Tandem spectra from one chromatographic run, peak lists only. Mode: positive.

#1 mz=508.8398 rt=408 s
strong (>30%): 227.1995 255.2317
medium (5-30%): 89.0608 133.0861 228.2048 256.2361 507.2891
weak (<5%): 211.2024 506.3161 508.8381

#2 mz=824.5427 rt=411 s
strong (>30%): 824.5435
weak (<5%): 255.2304 256.2356 595.3317 820.5897

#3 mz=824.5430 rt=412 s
strong (>30%): 824.5432
weak (<5%): 255.2305 256.2340 595.3322 820.5888

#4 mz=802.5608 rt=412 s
strong (>30%): 255.2313
medium (5-30%): 89.0605 133.0856 256.2350 802.5590
weak (<5%): 177.1116 221.1372 257.2364 299.2590 387.3082

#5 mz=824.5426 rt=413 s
strong (>30%): 824.5439
weak (<5%): 255.2299 256.2352 595.3304 820.5914

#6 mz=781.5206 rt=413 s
strong (>30%): 779.5140
medium (5-30%): 781.5207

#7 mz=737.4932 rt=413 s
strong (>30%): 735.4872
medium (5-30%): 737.4937
weak (<5%): 507.2777

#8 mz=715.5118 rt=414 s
strong (>30%): 255.2315
medium (5-30%): 89.0605 133.0857 256.2349 713.5043
weak (<5%): 177.1115 221.1375 257.2370 387.3110 715.5102

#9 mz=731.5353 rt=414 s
strong (>30%): 255.2314
medium (5-30%): 89.0611 133.0858 256.2348 713.5039 731.5345
weak (<5%): 177.1115 257.2369 507.2783 714.5073

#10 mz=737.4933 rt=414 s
strong (>30%): 735.4873
medium (5-30%): 737.4940
weak (<5%): 507.2772

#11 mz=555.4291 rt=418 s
strong (>30%): 255.2314
medium (5-30%): 256.2349 537.4006 538.4028 555.4286
weak (<5%): 89.0608 133.0859 177.1119 257.2373 539.4074

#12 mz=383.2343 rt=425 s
strong (>30%): 383.2400
medium (5-30%): 150.1048 155.1061 165.0892 174.1246 189.1536 227.1267 253.1642 348.8290 381.2607

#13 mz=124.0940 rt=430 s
strong (>30%): 124.0869
medium (5-30%): 123.0903
weak (<5%): 124.0413

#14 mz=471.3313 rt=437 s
strong (>30%): 471.3289
medium (5-30%): 105.0689 154.1229 175.1253 299.2666 411.3172 413.3235 469.2981
weak (<5%): 149.1324 327.7224

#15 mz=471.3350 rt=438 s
strong (>30%): 81.0764 87.0825 97.0656 121.1003 133.0847 166.9476 175.1302 227.2034 468.4282 469.3233

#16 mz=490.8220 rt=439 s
strong (>30%): 171.1385
medium (5-30%): 89.0677 102.0687 133.0853 147.1144 168.1068 177.1079 221.1464 341.2481 357.2585

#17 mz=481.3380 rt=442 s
strong (>30%): 283.2621
medium (5-30%): 87.0454 89.0606 133.0862 177.1116 284.2671
weak (<5%): 102.0673 124.0851 131.0672 221.1396

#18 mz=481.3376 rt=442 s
strong (>30%): 283.2622
medium (5-30%): 89.0604 133.0853 177.1131 284.2667
weak (<5%): 95.0862 155.1013 221.1367 283.2166 285.2695

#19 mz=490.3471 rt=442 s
strong (>30%): 283.2619
medium (5-30%): 89.0608 133.0844 239.2387 284.2656 488.2917
weak (<5%): 137.1329 144.0760 177.1118 488.7973

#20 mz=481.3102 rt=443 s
strong (>30%): 283.2625 481.3069
medium (5-30%): 89.0612 133.0857 177.1109 284.2654
weak (<5%): 87.0452 124.0807 221.1396 285.2672

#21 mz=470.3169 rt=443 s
strong (>30%): 283.2625
medium (5-30%): 83.0866 89.0610 133.0887 144.0785 284.2670 470.3176
weak (<5%): 85.1020 95.0849 109.1014

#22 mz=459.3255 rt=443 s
strong (>30%): 283.2620
medium (5-30%): 89.0605 133.0855 177.1116 221.1406 284.2642
weak (<5%): 85.1030 87.0449 155.0996 285.2725

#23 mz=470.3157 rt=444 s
strong (>30%): 283.2626
medium (5-30%): 89.0603 133.0850 239.2385 284.2650
weak (<5%): 83.0850 177.1096 281.2489 285.2709 377.2101

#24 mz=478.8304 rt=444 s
strong (>30%): 283.2632
medium (5-30%): 89.0610 133.0867 177.1133 284.2664
weak (<5%): 171.1385 239.2404 255.2287 285.2765 470.3214

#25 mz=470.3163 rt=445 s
strong (>30%): 283.2625
medium (5-30%): 89.0610 133.0869 166.0917 239.2384 284.2664
weak (<5%): 144.0778 177.1086 285.2804 470.3170

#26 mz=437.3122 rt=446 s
strong (>30%): 89.0610 283.2628
medium (5-30%): 95.0866 98.9844 133.0877 177.1125 221.1342 284.2631
weak (<5%): 87.0450 434.7764

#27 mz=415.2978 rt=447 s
strong (>30%): 89.0611 283.2599
medium (5-30%): 83.0872 87.0474 95.0843 133.0853 134.0907 199.1240 222.1391 284.2643

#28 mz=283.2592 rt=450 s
strong (>30%): 283.2626
weak (<5%): 85.1023 95.0893 123.1247 151.1461 168.1980 177.1588 209.1899 262.9200 272.9439

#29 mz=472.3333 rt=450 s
strong (>30%): 133.0845 309.2758 469.3113
medium (5-30%): 83.0884 89.0610 147.1215 177.1175 265.2430 310.2805 470.3135

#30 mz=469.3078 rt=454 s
strong (>30%): 469.3122
medium (5-30%): 283.2658 411.3139
weak (<5%): 89.0590 135.1130 159.1101 227.1929 289.2912 466.5289 467.4400

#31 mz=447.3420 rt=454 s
strong (>30%): 283.2610
medium (5-30%): 183.1752 213.1630 255.2334 284.2642
weak (<5%): 101.0561 147.1111 173.7839 277.1697 341.1924

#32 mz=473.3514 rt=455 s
strong (>30%): 283.2618
medium (5-30%): 133.0841 227.2051 233.1948 275.2638 284.2625 309.2850 413.7739 470.3114 471.3134

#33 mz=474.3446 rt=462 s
strong (>30%): 80.0572 89.0612 133.0866 155.0950 177.1121 199.1249 309.2722 471.3275
medium (5-30%): 221.1383 283.2620

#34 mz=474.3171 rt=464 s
strong (>30%): 309.2776 474.3217
medium (5-30%): 89.0609 133.0851 135.1220 168.1078 177.1187 283.2631 310.2816 459.3701

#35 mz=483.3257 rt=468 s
strong (>30%): 481.3510 483.3281
medium (5-30%): 83.0871 86.0627 117.0882 133.0851 313.2722
weak (<5%): 102.0715 139.1494 298.1627

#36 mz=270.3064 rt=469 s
strong (>30%): 99.1194 107.0835 112.0642 151.1474 195.0940 199.0862 212.8547

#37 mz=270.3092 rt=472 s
strong (>30%): 103.0764 151.1163 152.1479 173.0991 187.0913 212.7737 214.1479 230.1338

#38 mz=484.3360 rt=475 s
strong (>30%): 311.2929
medium (5-30%): 83.0854 95.0821 97.1024 115.1109 133.0844 173.1515 185.1329 210.1187 312.2977

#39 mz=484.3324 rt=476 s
strong (>30%): 311.2939
medium (5-30%): 89.0603 144.0771 312.2982
weak (<5%): 95.0846 115.1096 133.0861 173.1513 267.2686 268.2669

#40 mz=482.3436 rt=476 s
strong (>30%): 311.2926
medium (5-30%): 89.0605 177.1133 312.2978 480.2967
weak (<5%): 85.1008 95.0845 115.1107 166.0898 463.3956

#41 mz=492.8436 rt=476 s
strong (>30%): 311.2948
medium (5-30%): 89.0622 133.0870 177.1125 312.2958
weak (<5%): 87.0462 131.0668 175.0963 221.1366 267.2657

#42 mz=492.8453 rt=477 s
strong (>30%): 311.2931
medium (5-30%): 89.0604 123.1180 133.0842 177.1113 221.1438 312.2963
weak (<5%): 81.0710 109.1017 117.0920

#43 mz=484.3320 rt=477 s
strong (>30%): 311.2935
medium (5-30%): 85.1023 89.0613 133.0865 312.2979
weak (<5%): 166.0886 173.1582 188.1058 210.1173 351.7090

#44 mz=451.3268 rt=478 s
strong (>30%): 311.2932
medium (5-30%): 81.0711 87.0449 89.0610 133.0867 177.1102 221.1386 312.2965
weak (<5%): 95.0868 199.1242

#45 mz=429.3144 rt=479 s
strong (>30%): 89.0593 311.2934
medium (5-30%): 85.1071 133.0856 177.1128 228.2019 267.2702 312.2998 324.3266 399.3438

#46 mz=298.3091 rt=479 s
strong (>30%): 298.3132
medium (5-30%): 95.0869 102.0951 144.1393 173.1322 179.1712 179.1936 239.2251 243.2059 256.2258

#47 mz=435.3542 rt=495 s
strong (>30%): 98.9844
medium (5-30%): 283.2605
weak (<5%): 83.0859 180.1057 195.1179 196.9140 213.0024 267.1735 296.1175 433.2769

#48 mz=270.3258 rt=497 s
strong (>30%): 95.0878 109.1040 256.0710

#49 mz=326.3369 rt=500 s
strong (>30%): 326.3402
medium (5-30%): 81.0724 185.0591 200.1479 272.2481 284.1843 284.2966 289.2146 310.3063 324.3282

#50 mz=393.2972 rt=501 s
strong (>30%): 393.3008
medium (5-30%): 105.0435 109.1002 149.0231 167.0337 391.1958 391.2961
weak (<5%): 199.1727 211.0854 220.1236

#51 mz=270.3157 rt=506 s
strong (>30%): 270.3127
weak (<5%): 109.1023 246.8960

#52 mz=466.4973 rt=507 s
strong (>30%): 466.5020
medium (5-30%): 256.2363 261.2588 270.2881 285.1736 341.2956 448.4135 464.4224
weak (<5%): 177.1125 203.1830

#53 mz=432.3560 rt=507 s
strong (>30%): 98.9854 432.3593
medium (5-30%): 116.9930 151.0753 164.0865 167.0725 190.0223 191.1089 203.1016 214.9861

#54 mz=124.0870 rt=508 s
strong (>30%): 124.0868
weak (<5%): 83.0575

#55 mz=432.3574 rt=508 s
strong (>30%): 98.9850
medium (5-30%): 123.0812 136.0718 152.0701 191.1057 206.1322 242.1551 266.0970 371.4148 414.3506

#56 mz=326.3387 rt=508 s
strong (>30%): 284.2930 326.3376
medium (5-30%): 133.1031 158.9689 159.1155 195.1341 285.2953 288.1077 308.2542 324.3235

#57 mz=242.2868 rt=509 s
strong (>30%): 242.2851
medium (5-30%): 85.1005 164.1497 185.0693

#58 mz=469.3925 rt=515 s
strong (>30%): 469.3872
medium (5-30%): 195.0937 466.5014 466.5417 467.3216 467.5365
weak (<5%): 81.0686 159.1222 200.0928 467.2803

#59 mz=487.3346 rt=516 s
strong (>30%): 263.0844 375.2108 487.3284
medium (5-30%): 264.0844 319.1426 320.1437 376.2131 431.2690 432.2856 485.3528

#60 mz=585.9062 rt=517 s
strong (>30%): 86.0611 115.1145 117.0926 144.1005 227.1985 228.1984 585.9040
medium (5-30%): 173.1540 175.1337 233.1706

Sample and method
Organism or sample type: Homo sapiens
Acquired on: maXis
Study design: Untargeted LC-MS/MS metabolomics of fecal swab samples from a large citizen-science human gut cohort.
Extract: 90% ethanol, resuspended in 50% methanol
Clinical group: healthy
Material: feces
Data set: AmericanGut3K dataset
Accession: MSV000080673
